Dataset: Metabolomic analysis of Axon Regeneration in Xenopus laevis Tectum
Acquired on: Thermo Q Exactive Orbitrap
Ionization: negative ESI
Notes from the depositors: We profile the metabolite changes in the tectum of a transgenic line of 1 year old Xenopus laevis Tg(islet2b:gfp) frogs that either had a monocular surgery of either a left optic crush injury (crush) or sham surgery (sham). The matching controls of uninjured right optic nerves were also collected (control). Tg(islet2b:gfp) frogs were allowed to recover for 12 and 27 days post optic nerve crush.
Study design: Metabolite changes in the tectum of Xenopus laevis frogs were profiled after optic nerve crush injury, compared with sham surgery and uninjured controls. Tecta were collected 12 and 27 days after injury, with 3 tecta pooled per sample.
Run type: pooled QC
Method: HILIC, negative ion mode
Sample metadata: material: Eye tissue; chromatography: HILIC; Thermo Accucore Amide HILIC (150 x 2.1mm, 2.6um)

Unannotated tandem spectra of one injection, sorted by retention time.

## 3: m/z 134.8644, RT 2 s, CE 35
{"peaks": [[90.0363, 1], [91.8758, 1], [110.0670, 1], [134.8642, 100]]}

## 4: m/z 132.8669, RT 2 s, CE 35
{"peaks": [[132.8667, 100]]}

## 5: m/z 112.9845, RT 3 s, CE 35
{"peaks": [[68.9944, 100], [112.9844, 7]]}

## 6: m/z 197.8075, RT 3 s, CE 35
{"peaks": [[62.0348, 2], [91.8753, 2], [94.1171, 2], [98.1355, 2], [160.8411, 41], [162.8382, 100], [163.8387, 4], [179.1443, 2], [197.8073, 77]]}

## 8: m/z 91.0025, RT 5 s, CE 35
{"peaks": [[52.3794, 39], [55.6918, 38], [61.0099, 39], [69.6476, 37], [70.6044, 40], [75.4898, 38], [75.5517, 40], [78.5107, 40], [81.7907, 43], [85.8348, 49], [87.7129, 100], [87.7180, 60], [88.7295, 45], [88.7941, 42]]}

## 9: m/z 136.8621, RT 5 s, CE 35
{"peaks": [[58.0278, 1], [62.0577, 1], [76.0700, 1], [89.0358, 1], [91.8763, 1], [93.9858, 1], [93.9888, 1], [124.9311, 1], [136.8618, 100]]}

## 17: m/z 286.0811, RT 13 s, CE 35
{"peaks": [[68.9944, 81], [112.9844, 100]]}

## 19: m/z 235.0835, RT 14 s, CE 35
{"peaks": [[51.0294, 6], [61.9870, 100], [76.0181, 7], [91.8766, 11], [95.8871, 7], [99.0422, 7], [158.9038, 6], [175.0171, 7], [196.0745, 7], [196.1825, 8], [225.9640, 7]]}

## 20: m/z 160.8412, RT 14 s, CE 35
{"peaks": [[52.0694, 28], [74.9379, 30], [77.8747, 28], [80.9556, 29], [91.8769, 38], [119.8400, 28], [126.0054, 32], [131.1021, 31], [160.8412, 100]]}

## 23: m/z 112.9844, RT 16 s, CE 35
{"peaks": [[68.9944, 100], [112.9844, 7]]}

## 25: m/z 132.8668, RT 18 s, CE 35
{"peaks": [[132.8667, 100]]}

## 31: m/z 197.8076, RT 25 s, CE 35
{"peaks": [[160.8413, 38], [162.8383, 100], [163.8387, 2], [197.8074, 71]]}

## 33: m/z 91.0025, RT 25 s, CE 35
{"peaks": [[54.4256, 79], [54.9622, 100], [62.0495, 76], [65.2054, 79], [67.6090, 86], [68.9117, 80], [69.4608, 71], [73.6897, 89], [81.1769, 98]]}

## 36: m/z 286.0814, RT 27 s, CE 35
{"peaks": [[68.9944, 43], [112.9845, 100]]}

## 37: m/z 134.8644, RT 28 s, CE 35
{"peaks": [[134.8643, 100]]}

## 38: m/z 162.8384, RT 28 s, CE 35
{"peaks": [[54.9616, 1], [62.0081, 1], [62.0480, 1], [90.0033, 1], [91.8752, 1], [118.9914, 8], [127.8532, 1], [162.8382, 100]]}

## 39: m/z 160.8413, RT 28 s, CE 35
{"peaks": [[61.8975, 16], [62.0121, 14], [93.9556, 18], [160.8413, 100]]}

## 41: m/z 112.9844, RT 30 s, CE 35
{"peaks": [[68.9944, 100], [112.9844, 8]]}

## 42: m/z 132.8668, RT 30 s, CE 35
{"peaks": [[132.8668, 100]]}

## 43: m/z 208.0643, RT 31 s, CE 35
{"peaks": [[118.9914, 3], [156.0557, 10], [157.8621, 2], [159.8593, 4], [162.8381, 2], [172.0872, 100], [173.0905, 8]]}

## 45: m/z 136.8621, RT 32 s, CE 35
{"peaks": [[136.8618, 100]]}

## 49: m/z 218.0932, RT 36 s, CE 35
{"peaks": [[51.0669, 2], [62.0216, 3], [73.0645, 3], [90.1049, 3], [91.8758, 7], [134.0036, 3], [156.0557, 12], [172.0872, 100], [173.0904, 11], [195.8069, 3], [195.8937, 3]]}

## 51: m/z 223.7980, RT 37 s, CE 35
{"peaks": [[60.9687, 8], [61.9899, 9], [72.9616, 8], [80.9989, 8], [91.8751, 15], [123.9009, 100], [125.8987, 90], [158.7990, 12], [195.9029, 9], [195.9316, 9], [223.7982, 45]]}

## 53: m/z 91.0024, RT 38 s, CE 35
{"peaks": [[50.8421, 47], [54.9559, 60], [56.0947, 53], [67.5775, 55], [70.4224, 55], [70.6720, 77], [83.1444, 57], [86.3705, 56], [87.1480, 65], [87.7141, 84], [87.7190, 100]]}

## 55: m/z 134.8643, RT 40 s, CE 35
{"peaks": [[62.0304, 4], [62.9386, 4], [66.9085, 5], [75.0952, 4], [76.0821, 5], [81.0309, 6], [91.8763, 4], [104.0547, 5], [110.0939, 4], [118.9214, 4], [121.9254, 4], [134.8642, 100]]}

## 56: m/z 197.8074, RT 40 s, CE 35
{"peaks": [[91.8751, 2], [160.8412, 38], [162.8382, 100], [163.8387, 3], [197.8074, 76]]}

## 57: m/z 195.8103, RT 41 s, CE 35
{"peaks": [[160.8411, 100], [161.8418, 2], [195.8102, 54]]}

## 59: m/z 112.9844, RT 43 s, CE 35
{"peaks": [[68.9944, 100], [112.9844, 6]]}

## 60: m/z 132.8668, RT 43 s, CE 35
{"peaks": [[51.0425, 1], [71.0445, 1], [91.8762, 1], [97.8765, 1], [97.9814, 1], [132.8668, 100]]}

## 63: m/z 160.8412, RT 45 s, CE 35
{"peaks": [[62.0486, 1], [62.8970, 1], [91.8764, 1], [158.9009, 1], [160.8412, 100]]}

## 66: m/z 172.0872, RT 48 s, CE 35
{"peaks": [[54.9775, 4], [62.0553, 5], [81.0286, 5], [81.0615, 4], [89.0629, 4], [91.8758, 9], [93.9962, 4], [119.9054, 4], [128.8770, 34], [134.9970, 4], [156.0559, 50], [157.0590, 7], [164.1279, 5], [172.0872, 100]]}

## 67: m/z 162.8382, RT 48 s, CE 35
{"peaks": [[118.9915, 1], [162.8382, 100]]}

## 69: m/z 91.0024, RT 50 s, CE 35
{"peaks": [[51.8096, 69], [53.4431, 86], [54.9564, 77], [62.0443, 89], [79.5051, 78], [86.7437, 100], [87.7121, 83], [87.7182, 96]]}

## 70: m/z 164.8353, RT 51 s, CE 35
{"peaks": [[62.0022, 2], [63.0046, 12], [90.9997, 11], [91.8766, 3], [91.8892, 2], [122.9150, 2], [131.1598, 2], [159.0689, 2], [164.8353, 100]]}

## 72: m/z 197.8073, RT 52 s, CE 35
{"peaks": [[160.8412, 36], [162.8382, 100], [197.8074, 91]]}

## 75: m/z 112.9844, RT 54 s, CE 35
{"peaks": [[68.9944, 100], [112.9845, 5]]}

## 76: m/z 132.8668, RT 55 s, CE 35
{"peaks": [[52.9770, 1], [77.9775, 1], [81.0474, 2], [91.8754, 1], [109.0529, 1], [110.1322, 1], [132.8667, 100]]}

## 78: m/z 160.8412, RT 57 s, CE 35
{"peaks": [[58.9471, 1], [79.0890, 1], [91.8749, 1], [91.8775, 1], [131.0591, 1], [160.8412, 100]]}

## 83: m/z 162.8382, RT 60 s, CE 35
{"peaks": [[54.9507, 1], [56.0695, 1], [61.9919, 1], [62.0082, 1], [62.0422, 1], [78.1129, 1], [80.9903, 1], [81.0376, 1], [90.0033, 1], [93.9330, 1], [118.9915, 2], [141.9123, 1], [162.8382, 100]]}

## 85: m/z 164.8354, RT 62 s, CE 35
{"peaks": [[56.8983, 1], [62.0643, 1], [63.0046, 9], [90.9996, 10], [106.9116, 1], [121.0102, 3], [156.8012, 1], [158.8685, 1], [158.8752, 1], [159.1003, 1], [164.8353, 100]]}

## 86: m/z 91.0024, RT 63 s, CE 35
{"peaks": [[58.7462, 48], [61.8932, 49], [70.4444, 54], [70.6237, 49], [71.7293, 54], [81.1550, 63], [87.7062, 85], [87.7094, 100]]}

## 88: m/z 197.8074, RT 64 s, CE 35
{"peaks": [[160.8412, 37], [162.8382, 100], [163.8385, 2], [197.8073, 70]]}

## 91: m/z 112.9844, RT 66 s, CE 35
{"peaks": [[68.9944, 100], [112.9844, 7]]}

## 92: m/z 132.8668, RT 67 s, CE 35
{"peaks": [[51.0179, 1], [62.0660, 1], [80.8715, 1], [132.8667, 100]]}

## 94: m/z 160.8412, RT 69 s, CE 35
{"peaks": [[51.9036, 1], [54.9902, 1], [61.9285, 1], [62.0628, 2], [80.0020, 1], [83.9859, 1], [91.8754, 4], [160.8412, 100]]}

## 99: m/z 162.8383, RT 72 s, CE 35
{"peaks": [[54.9598, 1], [61.9871, 1], [67.9893, 1], [81.0453, 1], [89.0484, 1], [90.0963, 1], [91.8751, 2], [93.9603, 1], [118.9914, 4], [162.8383, 100]]}

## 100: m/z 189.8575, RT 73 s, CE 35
{"peaks": [[61.9870, 18], [143.8641, 100], [144.8645, 3], [161.8749, 39], [189.8573, 9]]}

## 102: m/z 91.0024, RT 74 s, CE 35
{"peaks": [[53.8396, 42], [55.1178, 44], [64.8417, 46], [71.8653, 47], [75.3571, 43], [87.7090, 79], [87.7118, 100]]}

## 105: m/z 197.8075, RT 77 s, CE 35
{"peaks": [[160.8412, 40], [162.8383, 100], [163.8386, 3], [197.8074, 69]]}

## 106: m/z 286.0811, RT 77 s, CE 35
{"peaks": [[68.9944, 100], [112.9844, 71]]}

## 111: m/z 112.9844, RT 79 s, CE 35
{"peaks": [[68.9944, 100], [112.9845, 7]]}

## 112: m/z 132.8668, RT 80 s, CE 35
{"peaks": [[52.9671, 1], [62.0511, 2], [62.0578, 1], [91.8758, 1], [132.8667, 100]]}

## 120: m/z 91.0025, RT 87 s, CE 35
{"peaks": [[55.0068, 100], [61.9084, 96], [62.0447, 92], [70.9035, 94], [81.0013, 97]]}

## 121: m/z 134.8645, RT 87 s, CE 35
{"peaks": [[54.9453, 1], [62.0623, 1], [94.0514, 1], [99.0820, 1], [134.8642, 100]]}

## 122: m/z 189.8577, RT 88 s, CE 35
{"peaks": [[54.9771, 5], [54.9789, 5], [61.9869, 19], [62.0551, 6], [91.8749, 7], [92.9515, 6], [117.8392, 5], [124.9114, 6], [143.8642, 100], [161.8750, 44], [189.8577, 15]]}

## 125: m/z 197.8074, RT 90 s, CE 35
{"peaks": [[160.8412, 38], [162.8382, 100], [163.8387, 2], [197.8074, 91]]}

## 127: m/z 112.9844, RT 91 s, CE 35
{"peaks": [[68.9944, 100], [112.9844, 7]]}

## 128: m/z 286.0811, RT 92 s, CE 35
{"peaks": [[68.9944, 84], [91.8753, 4], [112.9844, 100]]}

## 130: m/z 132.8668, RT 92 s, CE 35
{"peaks": [[55.0275, 1], [63.8940, 1], [81.0712, 1], [93.9124, 1], [131.0810, 1], [132.8667, 100]]}

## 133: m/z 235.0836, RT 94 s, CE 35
{"peaks": [[53.0585, 3], [54.9903, 4], [61.9870, 100], [80.9710, 4], [182.1980, 4], [210.8630, 4], [224.0368, 4]]}
